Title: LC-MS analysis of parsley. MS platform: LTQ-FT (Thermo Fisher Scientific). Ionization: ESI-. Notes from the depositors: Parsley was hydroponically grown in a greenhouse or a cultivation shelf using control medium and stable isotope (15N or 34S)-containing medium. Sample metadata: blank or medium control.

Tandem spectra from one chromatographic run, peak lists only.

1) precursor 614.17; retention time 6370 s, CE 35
336.99  17, 466.45  10, 467.87  21, 468.78  6, 508.23  33, 508.85  14, 524.23  15, 524.89  6, 528.85  24, 538.88  10, 539.76  12, 543.39  44, 547.43  21, 552.68  7, 559.99  13, 567.64  52, 569.14  58, 569.81  27, 570.85  82, 572.41  5, 577.71  25, 578.51  52, 579.29  13, 582.74  19, 583.65  5, 584.72  28, 586.21  12, 590.43  10, 591.05  8, 592.19  43, 595.12  8, 595.86  100, 596.77  13, 598.82  44, 600.00  24, 605.37  60

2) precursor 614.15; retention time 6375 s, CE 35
466.91  13, 467.89  2, 507.86  13, 508.71  8, 513.14  7, 523.61  30, 525.03  16, 529.12  5, 540.57  19, 541.18  11, 542.71  3, 547.53  6, 551.82  27, 552.89  22, 554.55  15, 555.61  4, 556.82  6, 560.07  7, 561.30  41, 568.20  10, 568.86  61, 569.83  52, 570.70  44, 571.63  12, 575.58  5, 582.87  13, 583.71  39, 584.80  16, 586.83  52, 591.17  100, 591.79  29, 595.84  9, 600.79  32, 602.56  7

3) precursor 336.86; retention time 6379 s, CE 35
146.91  10, 190.94  100, 262.84  5, 291.06  3, 292.92  60

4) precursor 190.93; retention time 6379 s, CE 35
146.87  100

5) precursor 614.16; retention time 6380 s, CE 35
467.92  11, 478.64  10, 485.29  10, 496.00  13, 497.03  5, 507.80  9, 523.75  32, 525.20  14, 527.15  27, 531.55  10, 539.77  31, 542.56  10, 543.41  10, 545.21  31, 552.77  7, 555.96  33, 567.65  22, 568.27  7, 569.08  54, 569.92  36, 570.76  72, 577.74  6, 578.83  38, 581.70  9, 582.85  34, 584.73  26, 587.53  10, 591.72  100, 592.51  23, 593.51  16, 595.97  20, 597.05  5, 600.73  12, 602.74  7, 604.77  36, 614.43  13

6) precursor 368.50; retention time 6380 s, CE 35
168.86  4, 240.22  5, 272.09  11, 280.74  29, 296.80  5, 305.23  16, 305.88  4, 310.63  4, 321.53  12, 322.78  36, 323.76  100, 324.82  33, 330.95  12, 332.96  5, 333.66  13, 335.93  46, 336.91  27, 337.97  9, 338.97  5, 340.10  14, 341.07  14, 341.86  18, 347.38  20, 349.70  50, 350.91  41, 353.80  52, 354.94  8, 358.83  15, 363.21  8, 368.75  5

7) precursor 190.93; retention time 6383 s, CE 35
146.94  100

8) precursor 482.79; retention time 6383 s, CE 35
190.89  4, 262.62  2, 292.87  5, 334.93  4, 336.83  100, 408.95  10, 436.83  3, 438.11  4, 438.81  8, 439.90  4, 445.85  3, 452.06  8, 454.92  3, 460.31  9, 461.32  3, 464.75  6, 468.95  8, 475.30  3, 482.77  3

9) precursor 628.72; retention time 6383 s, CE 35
191.12  2, 336.76  17, 481.51  5, 482.75  100, 511.07  3, 513.41  5, 523.02  3, 542.87  3, 553.36  6, 555.03  7, 567.12  2, 570.84  12, 572.59  2, 575.51  3, 578.04  3, 582.47  12, 583.31  13, 584.88  8, 585.80  3, 592.02  3, 592.65  3, 593.55  6, 601.55  2, 605.33  8, 606.11  4, 607.27  3, 610.55  14, 613.78  9, 619.30  4, 628.74  13

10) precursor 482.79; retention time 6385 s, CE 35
192.88  2, 292.97  8, 336.86  100, 408.77  16, 410.90  4, 425.13  3, 427.80  2, 438.72  12, 439.87  4, 442.79  5, 454.02  3, 459.61  6, 460.59  11, 461.35  9, 464.59  7, 465.90  2, 467.66  5

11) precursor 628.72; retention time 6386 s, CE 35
263.11  4, 336.86  27, 482.55  100, 483.20  7, 486.61  2, 510.65  11, 526.86  6, 528.73  3, 538.63  4, 541.87  3, 555.04  5, 566.95  4, 575.93  3, 582.19  5, 583.52  17, 584.68  42, 600.86  2, 601.68  4, 604.20  12, 606.89  3, 610.76  10, 615.34  3

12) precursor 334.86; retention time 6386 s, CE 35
146.89  12, 188.87  55, 190.93  40, 260.96  15, 288.89  6, 290.91  100, 292.85  3, 302.94  19, 304.03  3, 308.35  3, 313.40  8, 315.08  3

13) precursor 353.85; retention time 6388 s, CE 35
262.72  2, 263.84  6, 307.92  100, 309.89  8, 332.45  4, 335.96  3

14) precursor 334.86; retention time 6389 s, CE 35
144.95  3, 146.73  9, 189.00  38, 190.71  22, 260.88  13, 288.74  3, 290.85  100, 302.93  3, 309.13  2, 316.71  3, 320.51  4

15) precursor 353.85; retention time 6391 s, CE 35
207.81  3, 264.05  5, 281.03  3, 282.86  2, 307.95  100, 309.70  4, 321.74  3, 322.84  3, 324.65  2, 332.42  4, 335.90  9, 336.82  5, 340.28  3, 342.81  2, 344.70  5

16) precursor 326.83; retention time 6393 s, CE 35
136.96  12, 180.88  100, 183.14  17, 241.94  4, 255.05  5, 281.15  3, 282.92  48, 294.80  20, 296.86  14, 308.82  2, 309.66  2, 310.97  2

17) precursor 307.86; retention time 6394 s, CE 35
217.81  8, 235.69  5, 263.92  100, 280.19  3, 289.85  10

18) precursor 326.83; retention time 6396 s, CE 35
136.92  5, 156.03  7, 170.01  5, 180.85  100, 183.01  7, 184.17  8, 252.94  2, 268.99  2, 280.62  3, 282.86  68, 284.03  2, 294.89  46, 295.75  4, 296.85  34, 309.05  14, 310.79  11, 312.97  3, 314.88  8, 317.88  5

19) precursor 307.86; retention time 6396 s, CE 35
217.88  4, 249.81  3, 263.80  100, 289.86  7, 293.01  4, 293.78  3

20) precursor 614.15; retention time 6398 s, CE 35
466.84  5, 467.88  24, 507.64  8, 523.91  43, 524.92  31, 525.63  14, 526.89  9, 541.64  33, 542.81  6, 550.71  18, 555.42  16, 556.81  39, 567.86  6, 569.43  100, 570.71  78, 571.97  5, 577.34  13, 578.85  38, 584.83  17, 586.90  10, 588.80  13, 589.79  11, 591.01  5, 591.69  61, 592.51  50, 595.82  30, 604.81  14, 614.34  16

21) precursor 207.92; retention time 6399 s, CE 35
163.85  100

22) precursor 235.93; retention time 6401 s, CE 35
145.87  100, 191.82  7, 217.97  2

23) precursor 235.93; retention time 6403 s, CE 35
145.85  100, 179.91  5, 191.88  16, 207.94  4, 217.80  7

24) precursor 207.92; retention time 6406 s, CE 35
133.95  2, 161.92  3, 163.90  100

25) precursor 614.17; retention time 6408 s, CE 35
188.81  5, 396.80  8, 467.80  7, 499.80  12, 507.55  22, 509.07  6, 513.94  4, 523.93  16, 540.08  13, 541.88  7, 542.95  13, 546.72  20, 561.23  7, 567.97  22, 568.65  27, 569.26  22, 569.90  100, 570.78  64, 577.29  44, 583.28  36, 584.26  40, 587.13  9, 588.65  6, 595.67  14, 596.97  33, 601.98  6, 603.39  27, 604.70  38

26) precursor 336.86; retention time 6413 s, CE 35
146.94  11, 190.86  100, 262.90  7, 290.65  2, 292.89  66, 309.13  3

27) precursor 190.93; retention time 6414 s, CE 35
146.85  100

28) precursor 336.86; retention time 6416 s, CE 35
146.86  15, 190.88  100, 262.93  9, 292.93  57

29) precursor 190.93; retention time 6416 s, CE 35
146.92  100

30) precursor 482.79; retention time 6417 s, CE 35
190.96  3, 292.84  5, 330.05  3, 336.89  100, 355.98  5, 393.03  2, 394.94  5, 408.93  8, 434.89  12, 436.82  4, 438.62  17, 439.85  5, 440.78  10, 447.51  8, 452.17  5, 455.30  4, 459.31  2, 460.28  9, 461.20  14, 463.52  6, 464.85  30, 473.34  16

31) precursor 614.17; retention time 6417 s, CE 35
362.03  5, 465.68  15, 507.89  5, 514.59  14, 521.63  13, 523.85  40, 524.78  6, 525.89  3, 533.89  7, 542.10  6, 542.95  12, 549.35  30, 551.71  5, 556.01  7, 559.90  4, 565.92  13, 567.78  5, 568.75  9, 569.62  66, 570.67  18, 584.72  57, 585.85  10, 588.30  41, 590.77  18, 592.37  100, 595.78  38, 596.70  7, 601.89  14, 605.85  27

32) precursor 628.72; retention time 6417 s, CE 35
336.10  2, 337.00  28, 482.66  100, 500.95  3, 538.80  17, 539.79  8, 545.08  2, 552.20  3, 554.75  36, 560.74  10, 564.12  6, 565.84  15, 571.71  4, 584.51  45, 585.64  14, 591.46  3, 593.25  31, 597.09  13, 600.92  10, 605.72  19, 606.35  6, 608.74  8, 610.52  3, 614.89  20, 619.69  5

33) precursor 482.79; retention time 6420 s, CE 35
190.97  8, 292.96  3, 336.85  100, 364.87  3, 396.76  3, 408.26  4, 408.88  7, 431.75  2, 435.95  5, 438.93  7, 439.97  5, 445.34  2, 451.27  8, 453.06  3, 454.01  3, 458.73  7, 460.00  4, 464.76  9, 467.40  3, 473.46  14

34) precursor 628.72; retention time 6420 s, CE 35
291.99  3, 336.97  58, 482.57  100, 484.89  3, 520.65  25, 538.78  7, 554.94  18, 556.68  6, 562.20  9, 566.95  4, 570.57  7, 576.91  5, 584.65  17, 585.71  5, 586.52  14, 592.88  8, 597.30  17, 598.47  10, 605.14  21, 606.75  32, 610.48  4, 614.74  23

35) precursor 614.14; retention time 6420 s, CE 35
467.95  9, 492.82  7, 509.01  13, 512.50  8, 523.67  12, 524.91  38, 527.46  20, 530.69  5, 537.58  4, 539.81  7, 551.83  17, 567.80  17, 568.91  40, 569.74  100, 570.78  50, 572.28  9, 579.31  33, 583.79  65, 584.75  21, 586.66  5, 591.87  53, 592.94  18, 595.81  44, 608.77  15, 613.79  8
